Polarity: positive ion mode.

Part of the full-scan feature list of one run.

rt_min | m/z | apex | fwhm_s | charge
3.60 | 613.094 | 1.4e2 | 4 | -
3.60 | 1163.195 | 1.2e2 | 3 | -
3.60 | 608.060 | 1.0e2 | 3 | 2
3.61 | 582.113 | 3.3e3 | 3 | 1
3.61 | 579.089 | 1.6e2 | 3 | -
3.62 | 693.030 | 9.6e1 | 4 | -
3.63 | 693.022 | 8.7e1 | 4 | -
3.64 | 438.162 | 2.2e2 | 2 | -
3.64 | 177.053 | 1.6e2 | 4 | 1
3.66 | 727.140 | 9.8e1 | 3 | -
3.67 | 449.080 | 1.1e2 | 2 | -
3.67 | 467.091 | 1.1e2 | 3 | -
3.70 | 773.155 | 8.4e1 | 3 | -
3.78 | 595.121 | 3.4e2 | 3 | 1
3.80 | 603.092 | 8.1e1 | 2 | -
3.81 | 581.086 | 6.5e3 | 5 | -
3.81 | 583.115 | 9.7e2 | 3 | -
3.81 | 579.094 | 1.1e2 | 8 | -
3.81 | 1215.094 | 8.7e1 | 3 | -
3.81 | 613.104 | 1.4e2 | 5 | -
3.83 | 727.144 | 1.9e2 | 5 | 1
3.85 | 408.157 | 2.8e2 | 2 | 1
3.86 | 582.112 | 3.2e3 | 6 | -
3.86 | 1161.194 | 3.9e2 | 3 | 1
3.86 | 584.119 | 2.5e2 | 6 | -
3.86 | 580.103 | 2.0e2 | 6 | -
3.86 | 613.097 | 1.9e2 | 7 | -
3.86 | 1741.269 | 1.3e2 | 4 | 1
3.86 | 608.066 | 9.0e1 | 6 | -
3.86 | 634.014 | 8.6e1 | 3 | -
3.86 | 1214.099 | 8.5e1 | 6 | 1
3.86 | 563.099 | 2.7e2 | 7 | -
3.87 | 422.134 | 9.4e1 | 3 | -
3.88 | 1145.198 | 2.2e2 | 2 | 1
3.88 | 1709.283 | 9.3e1 | 2 | -
3.88 | 567.323 | 8.6e1 | 4 | -
3.89 | 566.117 | 3.1e3 | 3 | 1
3.89 | 547.105 | 3.0e2 | 3 | -
3.89 | 1129.201 | 1.3e2 | 2 | -
3.90 | 233.078 | 1.1e2 | 3 | -
3.91 | 723.033 | 1.1e2 | 2 | -
3.92 | 612.121 | 5.1e3 | 3 | 1
3.92 | 1221.206 | 3.0e2 | 3 | 1
3.92 | 613.378 | 1.5e2 | 3 | -
3.92 | 1274.111 | 1.4e2 | 3 | 1
3.92 | 1831.284 | 1.1e2 | 2 | -
3.93 | 449.080 | 4.3e2 | 3 | 1
3.93 | 610.106 | 3.0e2 | 3 | -
3.93 | 643.105 | 1.9e2 | 3 | 1
3.93 | 664.023 | 1.9e2 | 4 | -
3.93 | 609.100 | 1.7e2 | 4 | -
3.93 | 665.030 | 1.6e2 | 5 | -
3.93 | 633.099 | 8.4e1 | 4 | -
3.97 | 757.149 | 1.5e2 | 3 | -
3.97 | 727.147 | 1.1e2 | 5 | -
3.98 | 422.136 | 9.4e1 | 3 | -
4.00 | 595.123 | 6.7e2 | 3 | 1
4.03 | 652.758 | 1.9e2 | 3 | 2
4.06 | 566.117 | 2.6e3 | 3 | 1
4.06 | 245.177 | 2.2e2 | 4 | -
4.07 | 547.105 | 2.1e2 | 3 | -
4.08 | 727.150 | 3.3e2 | 3 | 1
4.08 | 339.053 | 7.3e2 | 3 | -
4.09 | 787.168 | 1.7e2 | 3 | -
4.09 | 340.060 | 1.5e2 | 3 | -
4.12 | 450.082 | 8.4e2 | 3 | 1
4.12 | 448.074 | 1.5e2 | 4 | -
4.14 | 773.132 | 9.6e1 | 3 | 1
4.15 | 587.095 | 9.7e1 | 5 | -
4.15 | 618.021 | 8.2e1 | 4 | -
4.15 | 592.068 | 8.1e1 | 4 | -
4.16 | 565.086 | 6.5e3 | 2 | -
4.16 | 566.118 | 3.8e3 | 4 | 1
4.16 | 547.106 | 4.5e2 | 4 | 1
4.16 | 1129.204 | 2.4e2 | 3 | 1
4.16 | 1693.298 | 1.6e2 | 3 | -
4.16 | 1182.117 | 1.3e2 | 3 | 1
4.22 | 757.148 | 8.1e1 | 3 | -
4.25 | 610.226 | 1.2e2 | 4 | -
4.28 | 649.033 | 1.7e2 | 4 | -
4.28 | 596.668 | 1.2e2 | 4 | -
4.29 | 596.127 | 4.9e3 | 4 | 1
4.29 | 433.086 | 5.8e2 | 3 | 1
4.29 | 648.033 | 2.2e2 | 4 | -
4.29 | 597.368 | 2.0e2 | 2 | -
4.29 | 1242.130 | 1.9e2 | 3 | 1
4.30 | 636.199 | 8.5e1 | 3 | -
4.30 | 617.103 | 1.2e2 | 5 | 1
4.34 | 480.190 | 1.2e3 | 3 | 1
4.39 | 758.140 | 3.7e3 | 3 | 1
4.39 | 565.116 | 3.2e2 | 4 | -
4.39 | 179.069 | 1.3e2 | 3 | -
4.39 | 811.054 | 1.0e2 | 3 | -
4.39 | 756.135 | 9.5e1 | 3 | -
4.40 | 761.144 | 8.2e1 | 3 | -
4.41 | 787.139 | 8.0e3 | 3 | 1
4.41 | 463.098 | 2.6e2 | 4 | 1
4.42 | 626.134 | 5.1e3 | 3 | 1
4.42 | 482.206 | 8.9e2 | 3 | 1
4.42 | 1411.249 | 1.3e2 | 3 | 1
4.42 | 679.042 | 1.3e2 | 4 | -
4.43 | 678.039 | 1.4e2 | 4 | -
4.43 | 819.134 | 9.3e1 | 5 | 1
4.43 | 1302.130 | 8.1e1 | 3 | 1
4.44 | 647.105 | 8.1e1 | 6 | -
4.47 | 480.190 | 9.9e2 | 4 | 1
4.48 | 579.133 | 1.0e2 | 7 | -
4.49 | 496.188 | 1.1e2 | 4 | 1
4.50 | 482.207 | 5.9e2 | 3 | -
4.51 | 771.155 | 8.8e1 | 3 | -
4.52 | 801.162 | 1.2e2 | 3 | -
4.52 | 683.093 | 1.6e3 | 3 | 1
4.52 | 653.088 | 1.7e2 | 3 | 1
4.53 | 715.084 | 9.1e1 | 3 | -
4.54 | 279.160 | 1.2e2 | 3 | -
4.56 | 433.086 | 6.1e2 | 3 | -
4.58 | 757.138 | 2.1e2 | 4 | -
4.58 | 496.187 | 1.1e2 | 3 | -
4.59 | 787.148 | 2.1e2 | 3 | 1
4.64 | 543.154 | 8.8e1 | 5 | -
4.65 | 503.155 | 1.2e3 | 3 | 1
4.65 | 311.114 | 3.4e2 | 3 | -
4.65 | 341.124 | 2.8e2 | 3 | -
4.65 | 323.113 | 2.5e2 | 3 | -
4.65 | 538.194 | 2.0e2 | 3 | -
4.65 | 669.115 | 1.6e2 | 3 | 1
4.65 | 520.160 | 1.6e2 | 4 | -
4.65 | 358.123 | 1.1e2 | 4 | -
4.66 | 757.139 | 5.8e2 | 3 | 1
4.66 | 593.108 | 2.2e2 | 4 | 1
4.66 | 312.111 | 8.9e1 | 3 | -
4.68 | 787.144 | 2.4e2 | 2 | 1
4.68 | 609.135 | 9.9e1 | 4 | -
4.68 | 147.043 | 3.2e2 | 3 | 1
4.68 | 165.055 | 1.0e2 | 3 | -
4.72 | 463.093 | 6.4e2 | 3 | 1
4.72 | 449.082 | 4.5e2 | 4 | 1
4.77 | 479.090 | 1.4e2 | 4 | -
4.77 | 158.962 | 1.0e2 | 31 | -
4.77 | 801.172 | 8.8e1 | 3 | -
4.80 | 577.111 | 1.1e2 | 11 | -
4.84 | 147.046 | 1.4e2 | 3 | -
4.85 | 802.162 | 5.0e3 | 3 | 1
4.85 | 823.140 | 8.4e1 | 3 | -
4.85 | 177.050 | 9.4e1 | 4 | -
4.86 | 741.142 | 5.7e3 | 3 | 1
4.86 | 493.100 | 9.4e2 | 3 | 1
4.86 | 1571.285 | 9.2e1 | 3 | 1
4.86 | 177.054 | 9.0e1 | 6 | -
4.87 | 331.062 | 8.9e2 | 2 | -
4.87 | 1541.258 | 1.2e2 | 4 | 1
4.88 | 772.152 | 6.3e3 | 4 | 1
4.88 | 332.072 | 1.9e2 | 4 | -
4.88 | 773.457 | 1.0e2 | 3 | -
4.88 | 824.055 | 9.1e1 | 4 | -
4.89 | 825.065 | 1.2e2 | 5 | 1
4.90 | 385.111 | 1.7e2 | 3 | 1
4.91 | 655.138 | 9.3e2 | 3 | 1
4.91 | 347.060 | 2.6e2 | 3 | -
4.91 | 509.098 | 1.8e2 | 3 | -
4.91 | 385.106 | 1.5e2 | 3 | -
4.94 | 595.127 | 1.2e2 | 20 | -
4.95 | 207.063 | 1.6e2 | 4 | -
4.96 | 567.133 | 9.3e1 | 4 | -
4.97 | 355.097 | 9.1e1 | 3 | -
4.98 | 671.133 | 2.6e2 | 4 | -
5.03 | 639.142 | 2.7e3 | 3 | 1
5.06 | 609.142 | 1.6e2 | 4 | 1
5.09 | 347.058 | 2.0e2 | 3 | -
5.09 | 509.094 | 2.0e2 | 2 | -
5.10 | 577.114 | 1.0e3 | 4 | 1
5.12 | 625.129 | 6.8e2 | 3 | 1
5.12 | 741.144 | 7.9e2 | 2 | 1
5.13 | 552.217 | 8.1e1 | 5 | 1
5.15 | 801.157 | 2.9e2 | 4 | 1
5.17 | 771.151 | 8.1e2 | 4 | 1
5.26 | 859.120 | 1.4e3 | 3 | 1
5.29 | 522.211 | 9.3e1 | 6 | -
5.29 | 493.079 | 4.7e3 | 2 | -
5.29 | 494.094 | 2.3e3 | 5 | -
5.29 | 985.175 | 2.2e3 | 3 | 1
5.29 | 495.108 | 7.1e2 | 4 | -
5.29 | 1038.083 | 1.5e2 | 5 | 1
5.30 | 331.069 | 1.7e2 | 4 | -
5.30 | 492.094 | 1.7e2 | 4 | -
5.30 | 522.216 | 9.6e1 | 3 | 1
5.31 | 588.036 | 8.1e1 | 3 | -
5.32 | 214.174 | 2.5e2 | 3 | -
5.32 | 829.112 | 1.5e2 | 6 | 1
5.33 | 463.094 | 4.4e2 | 3 | 1
5.34 | 845.149 | 8.9e1 | 3 | -
5.35 | 191.140 | 1.6e2 | 3 | -
5.35 | 133.104 | 1.3e2 | 2 | -
5.35 | 393.168 | 1.1e2 | 3 | 1
5.46 | 719.164 | 1.5e2 | 4 | 1
5.51 | 831.165 | 5.3e2 | 3 | 1
5.51 | 493.100 | 1.3e3 | 4 | 1
5.52 | 745.145 | 1.4e2 | 4 | -
5.52 | 331.064 | 1.3e2 | 3 | -
5.54 | 689.154 | 1.2e3 | 4 | 1
5.58 | 801.162 | 8.4e1 | 4 | 1
5.63 | 659.151 | 3.0e2 | 3 | 1
5.65 | 719.164 | 2.3e2 | 4 | -
5.67 | 801.159 | 6.1e2 | 4 | 1
5.69 | 567.132 | 1.6e2 | 3 | -
5.72 | 689.154 | 1.3e3 | 4 | 1
5.77 | 413.019 | 9.6e1 | 3 | -
5.78 | 411.012 | 8.7e2 | 4 | -
5.78 | 412.020 | 1.8e2 | 4 | -
5.78 | 331.067 | 1.5e2 | 4 | -
5.80 | 579.093 | 2.3e2 | 5 | 1
6.05 | 699.141 | 2.3e2 | 3 | 1
6.07 | 775.151 | 1.1e2 | 5 | 1
6.08 | 659.148 | 1.7e2 | 5 | 1
6.11 | 689.158 | 3.2e2 | 7 | 1
6.30 | 689.155 | 1.8e2 | 5 | -
6.33 | 179.141 | 8.9e1 | 4 | -
6.33 | 399.180 | 9.5e1 | 2 | -
6.36 | 669.130 | 8.4e1 | 6 | 1
6.49 | 419.076 | 9.4e1 | 5 | -
7.04 | 497.116 | 9.3e1 | 7 | -
7.09 | 331.063 | 9.7e2 | 8 | 1
7.15 | 527.122 | 3.7e2 | 8 | 1
7.19 | 710.312 | 3.5e2 | 7 | 1
7.20 | 275.188 | 6.4e2 | 7 | 1
7.20 | 351.197 | 4.5e2 | 8 | 1
7.20 | 293.199 | 4.3e2 | 8 | -
7.20 | 195.134 | 1.7e2 | 7 | 1
7.20 | 364.116 | 1.6e2 | 9 | 1
7.20 | 713.327 | 1.3e2 | 6 | -
7.20 | 383.132 | 1.0e2 | 7 | -
7.25 | 158.962 | 1.4e2 | 133 | -
7.25 | 497.112 | 9.4e1 | 8 | -
7.33 | 527.120 | 2.1e2 | 9 | 1
7.53 | 715.349 | 1.3e2 | 4 | -
7.56 | 717.345 | 8.3e1 | 4 | -
7.62 | 385.148 | 9.1e1 | 9 | -
7.64 | 353.213 | 4.0e2 | 10 | 1
7.64 | 295.215 | 3.6e2 | 10 | 1
7.64 | 714.348 | 3.2e2 | 9 | -
7.64 | 598.274 | 2.6e2 | 4 | -
7.64 | 715.352 | 2.5e2 | 6 | 1
7.64 | 277.206 | 2.4e2 | 10 | -
7.64 | 195.135 | 2.3e2 | 11 | -
7.64 | 599.280 | 1.7e2 | 5 | 1
7.65 | 149.134 | 9.3e1 | 10 | -
7.69 | 269.073 | 1.1e2 | 5 | -
7.71 | 179.139 | 4.2e2 | 10 | -
7.71 | 279.082 | 1.2e2 | 11 | -
7.72 | 238.058 | 1.2e2 | 7 | 1
7.73 | 197.150 | 1.4e2 | 9 | -
7.73 | 180.146 | 8.4e1 | 10 | -
7.75 | 161.131 | 3.6e2 | 9 | -
7.75 | 482.202 | 3.2e2 | 6 | -
7.75 | 483.209 | 2.1e2 | 6 | -
7.75 | 269.077 | 1.3e2 | 9 | -
7.75 | 238.061 | 1.2e2 | 4 | -
8.00 | 158.963 | 1.3e2 | 33 | -
8.79 | 158.962 | 1.3e2 | 62 | -
9.00 | 409.144 | 1.2e2 | 5 | -
9.01 | 388.167 | 1.1e2 | 5 | -
9.02 | 432.214 | 2.1e2 | 17 | -
9.10 | 409.143 | 1.3e2 | 5 | -
9.12 | 409.138 | 1.4e2 | 16 | -
9.13 | 418.201 | 1.3e2 | 20 | -
9.13 | 388.163 | 1.2e2 | 20 | 1
9.18 | 388.167 | 1.3e2 | 11 | -
9.25 | 387.160 | 4.2e2 | 20 | -
9.26 | 432.219 | 2.1e2 | 5 | -
9.26 | 409.144 | 1.3e2 | 5 | 1
9.35 | 158.963 | 1.1e2 | 55 | -
10.05 | 158.963 | 8.7e1 | 48 | 1
10.15 | 353.254 | 9.9e1 | 7 | 1
10.42 | 353.251 | 4.3e2 | 27 | 1
10.42 | 699.304 | 3.7e2 | 27 | 1
10.42 | 694.350 | 2.4e2 | 24 | 1
10.42 | 730.230 | 1.6e2 | 11 | 1
10.49 | 695.352 | 8.1e1 | 20 | 1
10.50 | 700.307 | 1.3e2 | 17 | -
10.53 | 476.248 | 3.6e2 | 27 | -
10.55 | 518.289 | 8.7e2 | 27 | 1
10.62 | 730.230 | 1.3e2 | 17 | -
10.63 | 477.256 | 1.0e2 | 11 | -
10.64 | 354.257 | 1.0e2 | 16 | -
10.67 | 694.355 | 1.8e2 | 5 | -
10.70 | 519.293 | 2.7e2 | 21 | -
10.79 | 694.353 | 1.7e2 | 3 | -
10.79 | 700.311 | 1.4e2 | 8 | -
10.79 | 477.253 | 9.1e1 | 7 | -
10.82 | 277.207 | 2.2e2 | 4 | -
10.99 | 277.207 | 2.6e2 | 22 | -
11.20 | 353.254 | 9.0e1 | 7 | -
11.20 | 522.263 | 1.3e2 | 2 | -
11.25 | 527.211 | 9.6e1 | 3 | -
11.30 | 527.206 | 1.1e2 | 25 | -
11.31 | 478.260 | 1.3e3 | 26 | 1
11.31 | 505.222 | 8.5e1 | 19 | -
11.32 | 333.227 | 2.9e2 | 11 | -
11.35 | 488.223 | 8.2e1 | 9 | -
11.36 | 520.300 | 2.4e3 | 25 | 1
11.36 | 542.287 | 9.5e1 | 10 | 1
11.43 | 579.242 | 2.0e2 | 17 | -
11.45 | 1051.528 | 1.8e2 | 18 | -
11.45 | 538.274 | 1.7e2 | 8 | -
11.45 | 497.279 | 8.6e1 | 16 | -
11.47 | 353.251 | 5.3e2 | 26 | 1
11.47 | 532.320 | 1.3e2 | 6 | -
11.49 | 488.219 | 1.0e2 | 12 | -
11.50 | 480.269 | 8.7e1 | 8 | -
11.53 | 261.214 | 1.1e2 | 12 | -
11.55 | 542.279 | 8.3e1 | 12 | -
11.58 | 523.266 | 9.2e1 | 10 | -
11.59 | 261.212 | 9.4e1 | 7 | -
11.62 | 487.215 | 3.4e2 | 27 | 1
11.63 | 537.267 | 5.5e2 | 24 | 1
11.63 | 333.229 | 2.1e2 | 12 | -
11.63 | 469.206 | 2.0e2 | 27 | 1
11.63 | 1052.536 | 1.2e2 | 17 | -
11.63 | 560.343 | 1.0e2 | 23 | 1
11.64 | 335.244 | 2.6e2 | 31 | -
11.64 | 546.318 | 1.1e2 | 10 | -
11.69 | 507.241 | 8.5e1 | 20 | 1
11.70 | 354.260 | 1.3e2 | 4 | -
11.76 | 261.214 | 1.2e2 | 13 | 1
11.81 | 279.225 | 8.7e1 | 18 | -
11.82 | 522.249 | 2.1e2 | 14 | -
12.06 | 489.231 | 1.4e2 | 28 | -
12.17 | 454.267 | 2.5e2 | 22 | -
12.18 | 579.252 | 1.1e2 | 15 | -
12.22 | 497.311 | 2.5e2 | 21 | -
12.31 | 579.253 | 1.1e2 | 12 | 1
12.32 | 496.307 | 8.9e2 | 22 | -
12.56 | 522.320 | 5.3e2 | 20 | 1
12.73 | 337.262 | 1.1e2 | 5 | -
13.02 | 550.380 | 1.0e2 | 7 | -
13.06 | 711.413 | 3.1e2 | 11 | -
13.06 | 896.431 | 2.4e2 | 9 | -
13.06 | 532.371 | 2.1e2 | 12 | 1
13.06 | 335.246 | 9.8e1 | 16 | -
13.06 | 890.472 | 2.1e2 | 13 | 1
13.06 | 897.424 | 1.2e2 | 9 | -
13.07 | 659.313 | 1.1e2 | 13 | 1
13.07 | 693.406 | 9.6e1 | 12 | -
13.08 | 895.427 | 5.3e2 | 9 | -
13.08 | 531.367 | 4.8e2 | 12 | -
13.08 | 549.377 | 2.5e2 | 13 | -
13.08 | 465.692 | 1.1e2 | 15 | -
13.09 | 873.447 | 2.7e2 | 11 | 1
13.09 | 712.417 | 1.4e2 | 12 | 1
13.09 | 466.187 | 1.1e2 | 6 | 2
13.12 | 337.257 | 2.2e2 | 18 | 1
13.33 | 337.261 | 2.0e2 | 32 | -
13.40 | 353.252 | 1.4e2 | 13 | -
13.42 | 465.234 | 8.4e1 | 9 | -
13.51 | 337.258 | 1.4e2 | 15 | -
13.67 | 491.246 | 9.2e1 | 20 | -
13.68 | 417.216 | 1.3e2 | 15 | -
13.73 | 505.220 | 9.6e1 | 21 | 1
13.74 | 311.245 | 2.7e2 | 21 | -
13.74 | 447.223 | 8.4e1 | 18 | 1
13.75 | 417.219 | 1.4e2 | 18 | 1
13.77 | 417.214 | 1.4e2 | 7 | 1
13.77 | 337.266 | 1.2e2 | 4 | -
13.77 | 465.233 | 1.0e2 | 20 | -
13.78 | 336.310 | 1.0e2 | 11 | -
13.84 | 524.334 | 1.1e2 | 10 | 1
14.01 | 139.992 | 8.1e1 | 9 | -
14.06 | 139.990 | 8.1e1 | 43 | -
14.12 | 352.306 | 1.6e2 | 6 | 1
14.14 | 539.156 | 1.2e2 | 8 | 1
14.14 | 374.285 | 9.0e1 | 6 | -
14.15 | 335.137 | 2.6e2 | 8 | 1
14.16 | 279.218 | 7.1e2 | 7 | 1
14.18 | 271.076 | 1.6e2 | 10 | -
14.18 | 1045.529 | 1.6e2 | 5 | 1
14.19 | 1045.524 | 1.4e2 | 5 | 1
14.21 | 497.277 | 3.8e2 | 8 | 1
14.21 | 626.278 | 1.0e2 | 11 | -
14.22 | 625.280 | 1.4e2 | 11 | -
14.22 | 738.362 | 1.0e2 | 3 | -
14.23 | 728.438 | 8.8e2 | 9 | 1
14.23 | 742.447 | 5.3e2 | 8 | 1
14.23 | 335.242 | 4.8e2 | 7 | 1
14.23 | 693.404 | 3.5e2 | 9 | 1
14.23 | 667.335 | 1.4e2 | 7 | -
14.23 | 749.362 | 1.0e2 | 9 | -
14.23 | 738.877 | 9.2e1 | 3 | -
14.24 | 711.412 | 2.3e3 | 8 | 1
14.24 | 549.374 | 1.7e3 | 9 | 1
14.24 | 739.368 | 6.9e2 | 7 | 2
14.24 | 384.171 | 3.9e2 | 11 | -
14.24 | 1443.776 | 3.7e2 | 8 | 1
14.24 | 707.344 | 1.6e2 | 8 | 1
14.24 | 627.299 | 1.3e2 | 10 | -
14.24 | 806.324 | 1.1e2 | 7 | -
14.24 | 811.462 | 9.6e1 | 8 | 1
14.24 | 513.360 | 8.4e1 | 6 | -
14.25 | 733.393 | 4.4e3 | 10 | 1
14.25 | 531.363 | 3.2e3 | 9 | 1
14.25 | 756.465 | 5.2e2 | 8 | 1
